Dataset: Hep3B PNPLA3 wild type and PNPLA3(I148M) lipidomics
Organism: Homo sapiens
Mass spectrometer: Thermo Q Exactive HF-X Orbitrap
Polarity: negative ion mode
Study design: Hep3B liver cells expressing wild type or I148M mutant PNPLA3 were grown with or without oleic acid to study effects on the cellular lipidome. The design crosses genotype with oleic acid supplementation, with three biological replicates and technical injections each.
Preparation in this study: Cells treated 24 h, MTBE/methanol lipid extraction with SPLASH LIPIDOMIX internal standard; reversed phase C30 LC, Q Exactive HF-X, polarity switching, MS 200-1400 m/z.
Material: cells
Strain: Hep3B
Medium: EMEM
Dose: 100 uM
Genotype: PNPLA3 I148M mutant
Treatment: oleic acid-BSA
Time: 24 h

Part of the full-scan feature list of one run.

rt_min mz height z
15.56 890.6399 6.3e5 1
15.59 706.5611 1.1e6 1
15.59 638.5735 1.1e6 1
15.65 843.6608 1.0e6 1
15.65 872.6176 7.8e5 1
15.67 680.5761 9.6e5 1
15.67 1052.6930 6.5e5 1
15.68 707.5952 7.5e5 1
15.70 690.6046 2.1e7 1
15.70 758.5922 1.4e7 1
15.70 644.5987 1.2e6 1
15.73 854.6733 5.8e6 1
15.73 922.6610 1.1e6 1
15.73 713.6207 1.1e6 1
15.73 808.6671 3.8e5 1
15.74 638.5732 1.7e6 1
15.74 797.6559 1.4e6 1
15.74 706.5609 1.3e6 1
15.74 994.6538 4.1e5 1
15.75 925.6633 3.0e6 1
15.75 746.6138 9.3e5 1
15.75 781.6084 7.5e5 1
15.77 857.6761 3.7e7 1
15.77 797.6034 1.1e6 -
15.77 793.6293 1.0e6 1
15.77 725.6419 8.4e5 1
15.77 987.6338 3.6e5 1
15.79 813.5981 2.3e6 1
15.79 993.6507 7.1e5 -
15.83 772.5868 4.1e6 1
15.84 798.6028 1.3e7 1
15.84 866.5897 8.6e5 1
15.88 1166.7785 9.7e5 1
15.88 846.6017 6.2e5 1
15.89 664.5891 4.6e6 1
15.89 732.5767 3.3e6 1
15.90 828.6579 1.9e6 1
15.93 870.6229 6.9e5 1
15.93 824.6187 4.6e5 1
15.95 860.6391 1.3e6 1
15.97 848.6178 2.0e6 1
15.99 886.6551 1.1e6 -
15.99 883.6919 4.6e5 -
16.01 831.6608 6.5e6 1
16.04 899.6480 5.8e5 1
16.04 887.6583 5.5e5 1
16.14 746.5904 3.2e6 1
16.14 678.6047 3.1e6 1
16.14 1383.8731 2.1e6 1
16.14 637.5894 5.3e5 1
16.14 1451.8605 3.8e5 1
16.16 705.5769 5.5e5 1
16.19 822.6028 2.5e6 1
16.19 844.6077 7.1e5 1
16.19 1196.7890 5.6e5 1
16.19 854.6734 5.2e5 1
16.23 1206.8100 8.4e5 1
16.26 773.5891 4.5e5 1
16.26 760.6089 3.9e5 1
16.34 859.6883 1.9e6 1
16.34 720.5765 5.4e5 1
16.34 652.5892 5.3e5 1
16.46 1180.7944 4.9e6 1
16.48 1248.7810 7.2e5 1
16.51 692.6205 5.0e5 1
16.51 871.6920 4.1e5 -
16.54 678.6047 1.5e6 1
16.54 842.6734 6.8e5 1
16.55 746.5908 6.7e5 1
16.64 756.5918 4.7e5 1
16.71 692.6204 4.1e7 1
16.71 760.6079 2.2e7 1
16.71 709.6107 1.7e6 1
16.72 682.5917 2.8e6 1
16.72 646.6143 2.2e6 1
16.72 676.6253 1.6e6 1
16.72 806.5999 1.3e6 1
16.72 744.6134 6.3e5 -
16.74 1018.7418 7.7e5 1
16.75 845.6762 2.6e6 1
16.76 1011.8716 5.9e5 1
16.78 1079.8589 4.5e5 1
16.78 872.6850 4.1e5 1
16.84 882.7052 9.0e5 1
16.87 650.6102 5.7e5 1
16.87 718.5980 4.5e5 1
16.89 666.6051 6.1e6 1
16.89 734.5929 4.9e6 1
16.89 656.5764 7.2e5 1
16.89 683.5951 5.2e5 1
16.89 780.5827 3.9e5 1
16.89 620.5990 3.6e5 1
16.90 800.6186 6.8e5 1
16.90 718.6366 5.7e5 1
16.90 786.6262 5.3e5 1
16.96 826.6343 6.2e6 1
16.96 894.6209 5.1e5 1
17.06 874.6341 6.8e5 1
17.07 856.6892 4.2e6 1
17.07 924.6767 9.3e5 1
17.10 885.7075 1.4e6 1
17.12 692.6205 9.7e6 1
17.12 760.6081 7.6e6 1
17.12 682.5918 9.7e5 1
17.12 709.6113 6.8e5 1
17.12 806.5981 5.8e5 1
17.12 646.6143 5.4e5 1
17.15 800.6183 3.1e6 1
17.22 706.6362 5.8e5 1
17.22 774.6242 4.7e5 1
17.29 850.6337 1.6e6 1
17.32 914.6866 4.5e5 1
17.33 799.6680 3.6e5 1
17.35 859.6917 1.0e7 1
17.35 1011.8716 1.2e6 1
17.35 927.6792 1.0e6 1
17.35 1079.8588 8.7e5 1
17.36 801.6216 6.1e5 -
17.39 1208.8258 4.4e5 1
17.42 680.6203 3.1e6 1
17.42 748.6078 2.4e6 1
17.49 1310.1212 4.1e5 1
17.59 678.6411 4.4e5 1
17.63 814.6349 3.9e5 1
17.68 720.6518 2.7e6 1
17.69 788.6395 2.0e6 1
17.85 1037.7799 9.8e5 1
17.88 854.6650 6.2e5 1
17.90 694.6360 1.7e7 1
17.90 762.6238 9.1e6 1
17.90 684.6072 1.5e6 1
17.90 678.6410 1.1e6 1
17.90 711.6263 9.6e5 1
17.90 648.6303 8.0e5 1
17.90 808.6136 7.3e5 1
18.08 828.6497 3.8e6 1
18.31 1395.9328 8.2e5 1
18.32 708.6518 5.3e5 1
18.43 1421.9489 1.0e6 1
18.54 1447.9632 5.4e5 1
18.60 680.6568 4.4e5 1
18.64 1371.9327 4.0e5 1
18.67 722.6675 6.7e5 1
18.73 1397.9485 1.4e6 1
18.80 1423.9646 2.2e6 1
18.82 1445.9466 3.8e5 1
18.85 746.6139 6.1e5 -
18.90 1449.9800 1.5e6 1
19.10 1401.9708 3.9e5 1
19.14 1399.9636 1.0e6 1
19.14 848.7716 4.7e5 1
19.17 1425.9798 2.7e6 1
19.17 1447.9619 4.9e5 1
19.23 527.4669 5.0e5 -
19.23 555.4985 4.1e5 1
19.26 1451.9955 2.2e6 1
19.26 1473.9772 3.9e5 1
19.37 228.9055 7.0e5 -
19.44 520.9102 1.1e6 1
19.45 368.9616 3.8e5 -
19.54 1401.9800 5.2e5 1
19.57 1427.9958 1.9e6 1
19.57 1449.9775 3.8e5 1
19.62 1454.0110 1.8e6 1
19.72 248.9603 3.6e7 -
19.78 242.9434 6.6e5 1
19.78 310.9311 4.5e5 -
19.84 384.9354 3.0e6 1
19.85 520.9101 1.7e6 1
19.85 452.9228 3.7e5 -
19.96 226.9782 2.0e6 1
19.96 271.0161 1.1e6 1
19.96 1430.0107 6.9e5 1
19.96 975.7665 4.9e5 1
19.97 1456.0270 1.8e6 1
19.97 248.9721 4.1e5 -
20.02 329.0327 4.3e5 1
20.09 520.9101 1.7e6 1
20.09 368.9616 4.9e5 -
20.12 249.9636 1.7e6 -
20.14 264.9344 7.0e5 1
20.15 951.7663 5.3e5 1
20.24 875.7352 9.7e5 1
20.26 901.7509 2.6e6 1
20.29 927.7666 1.1e6 1
20.39 248.9603 3.9e7 1
20.39 384.9354 2.9e6 1
20.39 316.9478 1.0e6 -
20.53 527.4670 3.7e5 -
20.55 520.9101 1.5e6 1
20.55 368.9616 4.1e5 1
20.59 264.9344 7.1e5 -
20.59 1005.8135 4.6e5 1
20.68 953.7820 4.4e5 1
20.71 929.7824 7.1e6 1
20.74 903.7667 3.0e6 1
20.77 877.7511 7.0e5 1
20.78 955.7974 3.9e5 1
20.83 248.9722 4.1e5 -
20.86 232.9864 4.7e5 -
